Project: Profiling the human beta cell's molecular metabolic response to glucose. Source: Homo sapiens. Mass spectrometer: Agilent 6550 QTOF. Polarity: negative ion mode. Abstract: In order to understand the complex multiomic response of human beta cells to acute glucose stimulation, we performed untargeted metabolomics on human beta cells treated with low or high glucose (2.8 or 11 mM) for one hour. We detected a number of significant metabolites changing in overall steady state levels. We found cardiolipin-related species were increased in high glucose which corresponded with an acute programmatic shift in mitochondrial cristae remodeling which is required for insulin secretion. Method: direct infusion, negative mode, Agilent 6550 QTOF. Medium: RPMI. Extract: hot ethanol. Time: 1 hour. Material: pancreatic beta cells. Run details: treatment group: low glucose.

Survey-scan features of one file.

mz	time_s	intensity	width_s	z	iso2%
408.738	36	6.3e4	6	-	-
310.789	36	6.3e4	6	-	-
452.723	36	6.2e4	6	-	-
538.697	36	6.1e4	6	-	-
384.718	36	6.1e4	5	-	-
428.703	36	6.0e4	5	-	-
338.803	36	5.9e4	7	-	-
564.584	36	5.9e4	5	-	-
446.670	36	5.9e4	5	-	-
746.511	36	5.7e4	5	-	-
256.824	36	5.6e4	6	-	-
744.514	36	5.6e4	4	-	-
494.711	36	5.5e4	6	-	-
726.546	36	5.5e4	6	-	-
386.715	36	5.4e4	5	-	-
292.821	36	5.2e4	6	-	-
136.913	36	5.2e4	9	-	-
618.548	36	5.1e4	4	-	-
468.694	36	5.1e4	5	-	-
454.720	36	5.0e4	6	-	-
434.756	36	5.0e4	6	-	-
620.546	36	4.9e4	4	-	-
470.922	36	4.8e4	6	-	-
412.964	36	4.8e4	7	-	-
470.691	36	4.7e4	6	-	-
486.661	36	4.6e4	5	-	-
510.682	36	4.5e4	6	-	-
554.667	36	4.5e4	6	-	-
534.703	36	4.3e4	6	-	-
496.708	36	4.3e4	6	-	-
506.625	36	4.3e4	4	-	-
798.416	36	4.3e4	4	-	-
484.664	36	4.2e4	4	-	-
512.679	36	4.2e4	6	-	-
312.786	36	4.2e4	6	-	-
410.966	36	4.2e4	7	-	-
414.729	36	4.0e4	6	-	-
154.881	36	4.0e4	6	-	-
762.481	36	4.0e4	4	-	-
308.792	36	3.9e4	6	-	-
760.484	36	3.9e4	4	-	-
276.851	36	3.7e4	8	-	-
716.566	36	3.7e4	6	-	-
578.688	36	3.6e4	7	-	-
678.504	36	3.6e4	4	-	-
732.537	36	3.5e4	4	-	-
612.626	36	3.5e4	6	-	-
748.515	36	3.4e4	4	-	-
450.726	36	3.4e4	6	-	-
296.815	36	3.4e4	6	-	-
468.925	36	3.4e4	6	-	-
778.452	36	3.3e4	4	-	-
544.620	36	3.3e4	4	-	-
568.640	36	3.2e4	6	-	-
708.577	36	3.2e4	6	-	-
398.759	36	3.2e4	6	-	-
498.637	36	3.2e4	4	-	-
492.714	36	3.1e4	6	-	-
476.744	36	3.1e4	6	-	-
424.709	36	3.0e4	4	-	-
440.679	36	3.0e4	4	-	-
736.463	36	3.0e4	4	-	-
764.478	36	3.0e4	3	-	-
586.608	36	2.9e4	4	-	-
670.584	36	2.8e4	4	-	-
654.613	36	2.8e4	6	-	-
616.551	36	2.7e4	4	-	-
628.596	36	2.7e4	4	-	-
528.650	36	2.7e4	4	-	-
472.919	36	2.7e4	6	-	-
556.596	36	2.5e4	4	-	-
540.694	36	2.5e4	6	-	-
448.667	36	2.4e4	4	-	-
770.531	36	2.4e4	4	-	-
556.664	36	2.4e4	6	-	-
680.501	36	2.4e4	3	-	-
652.616	36	2.4e4	6	-	-
160.842	36	2.4e4	9	-	-
472.688	36	2.3e4	4	-	-
636.646	36	2.2e4	6	-	-
528.880	36	2.2e4	6	-	-
514.676	36	2.2e4	4	-	-
566.581	36	2.2e4	4	-	-
638.643	36	2.2e4	6	-	-
526.652	36	2.2e4	4	-	-
456.717	36	2.2e4	4	-	-
508.685	36	2.2e4	4	-	-
550.673	36	2.1e4	4	-	-
788.494	36	2.1e4	4	-	-
786.492	36	2.1e4	4	-	-
572.635	36	2.1e4	4	-	-
313.191	36	2.1e4	4	-	-
768.533	36	2.1e4	4	-	-
668.587	36	2.0e4	4	-	-
588.605	36	2.0e4	4	-	-
584.611	36	2.0e4	3	-	-
630.592	36	1.9e4	3	-	-
341.222	36	1.9e4	5	-	-
688.552	36	1.9e4	4	-	-
644.567	36	1.9e4	3	-	-
672.581	36	1.9e4	4	-	-
576.688	36	1.8e4	6	-	-
92.929	37	1.4e6	8	-	-
680.632	37	1.6e5	6	-	-
410.735	37	1.4e5	5	-	-
150.887	37	1.3e5	6	-	-
336.806	37	1.3e5	7	-	-
272.795	37	1.1e5	5	-	-
392.768	37	1.1e5	6	-	-
698.599	37	9.9e4	6	-	-
334.809	37	9.6e4	7	-	-
442.676	37	8.3e4	5	-	-
436.753	37	7.4e4	6	-	-
372.741	37	7.3e4	6	-	-
421.142	37	7.3e4	7	1	35
518.732	37	7.2e4	7	-	-
730.540	37	6.6e4	5	-	-
418.786	37	6.4e4	7	-	-
692.608	37	5.8e4	6	-	-
212.839	37	5.8e4	6	-	-
792.424	37	5.5e4	4	-	-
478.741	37	5.1e4	7	-	-
552.670	37	5.1e4	6	-	-
330.753	37	5.0e4	5	-	-
700.596	37	4.0e4	6	-	-
742.522	37	3.6e4	4	-	-
570.638	37	3.5e4	5	-	-
676.507	37	3.4e4	4	-	-
480.738	37	3.3e4	6	-	-
430.700	37	3.2e4	5	-	-
488.658	37	3.0e4	4	-	-
388.712	37	2.9e4	4	-	-
580.684	37	2.9e4	6	-	-
776.455	37	2.8e4	4	-	-
610.628	37	2.8e4	6	1	-
356.771	37	2.8e4	6	-	-
382.721	37	2.8e4	4	-	-
622.543	37	2.8e4	4	-	-
790.428	37	2.7e4	4	-	-
780.451	37	2.7e4	4	-	-
570.868	37	2.6e4	6	-	-
466.697	37	2.5e4	4	-	-
686.555	37	2.3e4	4	-	-
542.623	37	2.2e4	4	-	-
758.490	37	2.2e4	4	-	-
274.792	37	2.2e4	4	-	-
546.617	37	2.2e4	4	-	-
800.414	37	2.1e4	3	-	-
602.578	37	2.0e4	3	-	-
724.543	37	2.0e4	4	-	-
996.543	37	1.9e4	4	-	-
958.971	37	1.8e4	8	-	-
772.524	37	1.8e4	4	-	-
278.848	37	3.6e4	7	-	-
300.939	37	2.6e4	8	-	-
955.971	38	2.7e5	9	1	31
218.893	38	1.3e5	9	-	-
320.836	38	1.1e5	8	-	-
404.812	38	8.0e4	8	-	-
562.717	38	3.6e4	8	-	-
650.688	38	3.5e4	8	-	-
462.771	38	3.4e4	8	-	-
135.045	38	3.3e4	12	-	-
546.747	38	2.7e4	8	-	-
406.809	38	2.4e4	8	-	-
564.714	38	2.1e4	6	-	-
630.723	39	1.6e5	9	-	-
486.791	39	1.5e5	9	-	-
628.726	39	1.3e5	9	-	-
346.854	39	1.0e5	9	-	-
772.658	39	4.5e4	9	-	-
444.803	39	3.8e4	9	-	-
446.800	39	3.6e4	9	-	-
788.629	39	3.0e4	8	-	-
770.661	39	2.9e4	9	-	-
528.780	39	2.8e4	9	-	-
774.655	39	2.7e4	9	-	-
790.625	39	2.3e4	8	-	-
914.593	39	2.3e4	9	-	-
544.750	39	2.1e4	8	-	-
470.821	40	2.0e5	6	-	-
612.756	40	1.4e5	6	-	-
614.753	40	1.4e5	6	-	-
330.884	40	1.1e5	6	-	-
304.866	40	8.4e4	9	-	-
428.833	40	7.2e4	6	-	-
388.842	40	6.9e4	10	-	-
512.809	40	3.9e4	6	-	-
754.691	40	3.9e4	5	-	-
898.622	40	2.8e4	9	-	-
530.777	40	2.7e4	9	-	-
514.806	40	2.5e4	11	-	-
880.655	40	2.3e4	4	-	-
1024.586	40	2.0e4	4	-	-
1040.557	40	1.9e4	4	-	-
474.815	40	1.9e4	4	-	-
896.626	40	1.9e4	4	-	-
782.705	40	1.9e4	4	-	-
638.773	40	1.9e4	4	-	-
122.970	40	1.4e6	4	-	-
328.886	40	3.7e5	6	-	-
454.851	40	3.3e5	6	-	-
580.815	40	2.3e5	4	-	-
370.874	40	2.0e5	6	-	-
202.922	40	1.9e5	11	-	-
596.785	40	1.8e5	5	-	-
412.863	40	1.8e5	6	-	-
123.969	40	1.6e5	3	-	-
244.910	40	1.5e5	11	-	-
286.898	40	1.3e5	6	-	-
598.782	40	1.1e5	5	-	-
124.966	40	1.1e5	3	-	-
456.847	40	9.4e4	6	-	-
136.892	40	8.8e4	9	-	-
496.839	40	7.8e4	6	-	-
538.827	40	6.6e4	5	-	-
582.812	40	6.5e4	5	-	-
722.750	40	6.3e4	4	-	-
706.779	40	6.2e4	4	-	-
372.872	40	5.7e4	6	-	-
740.717	40	5.0e4	5	-	-
414.859	40	4.9e4	6	-	-
195.981	40	4.9e4	13	-	-
748.767	40	4.4e4	4	-	-
571.164	40	4.4e4	13	1	-
724.747	40	3.7e4	5	-	-
554.797	40	3.2e4	6	-	-
764.737	40	3.0e4	5	-	-
864.684	40	2.9e4	5	-	-
848.714	40	2.9e4	4	-	-
135.895	40	2.8e4	9	-	-
866.681	40	2.7e4	4	-	-
622.802	40	2.6e4	4	-	-
606.832	40	2.5e4	4	-	-
832.743	40	2.4e4	4	-	-
780.708	40	2.3e4	4	-	-
664.791	40	2.1e4	4	-	-
708.776	40	2.0e4	4	-	-
850.711	40	1.9e4	4	-	-
1008.616	40	1.9e4	4	-	-
766.734	40	1.9e4	4	-	-
197.978	40	1.9e4	13	-	-
600.779	40	1.9e4	4	-	-
556.794	40	1.9e4	4	-	-
990.649	40	1.8e4	4	-	-
137.035	40	1.8e4	10	-	-
237.094	41	1.5e6	15	-	-
186.952	41	9.7e5	7	-	-
312.916	41	6.6e5	6	-	-
228.940	41	5.2e5	6	-	-
270.928	41	4.5e5	6	-	-
438.880	41	4.1e5	5	-	-
354.904	41	3.8e5	6	-	-
396.892	41	3.2e5	5	-	-
102.975	41	2.3e5	5	-	-
564.844	41	2.0e5	5	-	-
480.868	41	1.5e5	5	-	-
396.226	41	1.5e5	9	1	-
405.171	41	1.1e5	9	1	-
522.856	41	9.4e4	4	-	-
690.808	41	4.0e4	5	-	-
732.796	41	4.0e4	5	-	-
648.820	41	2.8e4	4	-	-
498.836	41	2.3e4	5	-	-
374.247	42	1.5e6	16	-	-
375.248	42	8.8e5	9	1	2
60.987	42	1.4e5	7	-	-
61.988	42	6.8e4	8	-	-
438.214	42	5.3e4	7	1	-
144.963	42	4.8e4	7	-	-
405.043	42	3.5e4	6	-	-
447.031	42	3.2e4	6	-	-
531.007	42	2.0e4	6	-	-
489.019	42	2.0e4	5	-	-
257.057	42	1.9e4	8	-	-
785.472	43	8.2e4	6	1	42
437.239	43	6.4e4	6	1	-
363.055	43	3.9e4	6	-	-
321.067	43	3.7e4	7	-	-
414.256	43	2.1e4	8	-	-
431.939	43	1.9e4	5	-	-
110.975	43	1.9e4	10	-	-
85.007	43	3.8e4	10	-	-
347.963	43	2.6e4	8	-	-
222.922	43	1.9e4	9	-	-
798.580	44	1.9e4	9	1	-
513.273	45	7.3e4	9	1	-
